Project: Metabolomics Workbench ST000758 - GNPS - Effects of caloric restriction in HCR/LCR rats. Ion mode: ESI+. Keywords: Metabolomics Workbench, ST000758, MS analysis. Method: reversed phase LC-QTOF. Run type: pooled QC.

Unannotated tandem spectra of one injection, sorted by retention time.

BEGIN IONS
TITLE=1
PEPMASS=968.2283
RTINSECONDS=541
88.1211 2
184.0737 37
668.9348 3
674.6140 4
685.5619 6
772.0628 5
773.0789 5
847.0831 5
880.7141 100
935.2007 7
951.2189 5
968.2241 61
END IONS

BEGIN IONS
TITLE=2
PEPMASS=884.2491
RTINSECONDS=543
69.0464 7
125.0001 2
184.0749 12
185.0731 2
185.0914 1
277.2162 1
429.3642 1
430.3770 3
571.4744 1
573.4824 4
587.4710 7
599.5015 3
601.5033 5
601.5413 2
603.5436 1
611.4684 4
783.5735 3
824.4297 1
848.4549 3
849.6414 1
849.6825 4
867.6968 17
884.2518 100
END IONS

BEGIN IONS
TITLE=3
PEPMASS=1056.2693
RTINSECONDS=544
221.0850 7
278.2874 4
341.0111 3
355.0720 3
429.1053 4
489.0536 2
549.0357 7
623.0370 2
628.6280 2
629.6524 4
646.6415 19
647.6531 29
664.6412 2
664.6613 4
665.6602 23
668.9492 6
682.9923 3
742.9667 3
757.0189 13
771.1085 3
831.0362 3
831.0484 3
845.0898 18
933.1684 37
949.1467 3
949.1934 23
950.6891 3
968.8032 6
968.8305 6
969.8055 2
995.6970 2
996.5242 2
1007.1996 4
1021.2292 7
1039.2570 11
1056.2792 100
END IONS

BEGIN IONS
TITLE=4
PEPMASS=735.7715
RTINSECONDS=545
88.1139 5
102.1284 12
149.1310 4
184.0739 12
185.0780 6
349.2115 16
367.2269 8
435.3477 16
436.3511 30
437.3558 26
438.3669 55
439.3805 16
440.3734 33
461.3655 17
462.3635 27
463.3750 7
464.3803 15
490.3877 9
517.4217 5
518.4250 13
520.4471 6
546.4650 21
548.4720 18
550.4973 5
574.4916 16
575.4940 23
575.5226 8
576.5081 100
602.5218 27
648.6665 5
675.6235 5
676.6511 5
700.5861 11
717.6646 6
718.6077 26
735.7794 38
END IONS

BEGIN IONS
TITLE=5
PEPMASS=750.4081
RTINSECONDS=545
88.1139 8
450.3615 2
709.3795 100
733.5266 1
750.4092 14
END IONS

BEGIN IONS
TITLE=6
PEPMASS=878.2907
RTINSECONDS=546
59.0646 31
125.0019 10
184.0741 75
575.5082 11
576.5057 5
577.4991 16
597.4970 17
818.5303 62
842.7192 7
842.7479 20
843.6979 10
878.2897 100
END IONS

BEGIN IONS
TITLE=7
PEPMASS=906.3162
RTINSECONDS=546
88.1135 26
147.0665 4
184.0741 17
221.0806 3
355.0671 10
387.2265 4
429.0922 6
633.4972 7
871.7013 6
873.2072 3
889.2234 2
906.3091 100
END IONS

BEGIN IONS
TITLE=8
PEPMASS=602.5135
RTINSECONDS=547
88.1132 100
212.1942 13
END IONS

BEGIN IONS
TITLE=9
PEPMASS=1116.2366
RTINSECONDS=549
184.0681 1
221.0839 4
239.0914 1
281.0484 2
326.9740 2
341.0263 2
415.0385 1
460.9491 1
475.0105 1
489.0506 1
594.9382 4
608.9902 2
609.0012 1
668.9479 3
683.0019 6
697.0596 1
728.9257 6
742.9717 11
771.0649 2
816.9935 15
831.0448 10
905.0610 46
919.1105 2
923.0779 1
979.0827 1
993.1331 85
1005.9178 1
1005.9357 1
1009.1637 100
1081.1781 2
1097.9739 1
1099.2058 23
1116.2422 85
END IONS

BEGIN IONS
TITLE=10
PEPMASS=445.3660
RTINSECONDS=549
57.0712 1
71.0831 1
93.0701 1
137.0558 3
139.0750 15
151.0787 3
163.1517 3
165.0901 3
177.1631 5
185.1233 3
186.1202 5
193.0857 2
207.1452 8
259.2001 4
263.1998 3
289.2965 5
307.3014 10
329.2798 6
333.2382 3
385.3403 9
399.3652 5
403.3517 17
417.3672 17
427.3661 32
428.3835 5
428.4025 3
445.3667 100
END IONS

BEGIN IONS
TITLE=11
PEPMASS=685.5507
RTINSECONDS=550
85.1024 1
155.1452 1
299.1966 2
317.2086 7
369.3487 3
383.3069 2
384.3171 2
411.3434 8
412.3481 15
439.3789 12
440.3792 18
467.4070 14
468.4098 26
493.2726 1
495.4351 4
496.4438 8
523.4696 3
524.4685 8
524.4922 3
530.4635 2
552.5059 3
683.3865 2
683.4289 1
685.5474 100
END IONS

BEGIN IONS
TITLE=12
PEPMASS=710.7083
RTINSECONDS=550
135.1184 1
155.1410 3
183.1719 2
237.2188 1
257.2078 1
265.2502 2
369.3480 3
381.3110 1
381.3233 2
411.3466 59
430.3736 1
437.3608 25
439.3769 38
465.3911 33
467.4098 16
491.8588 1
493.4227 100
495.4497 1
521.4536 71
549.4893 23
577.5068 2
647.6390 2
693.6008 4
693.6240 1
708.3428 2
710.7073 5
END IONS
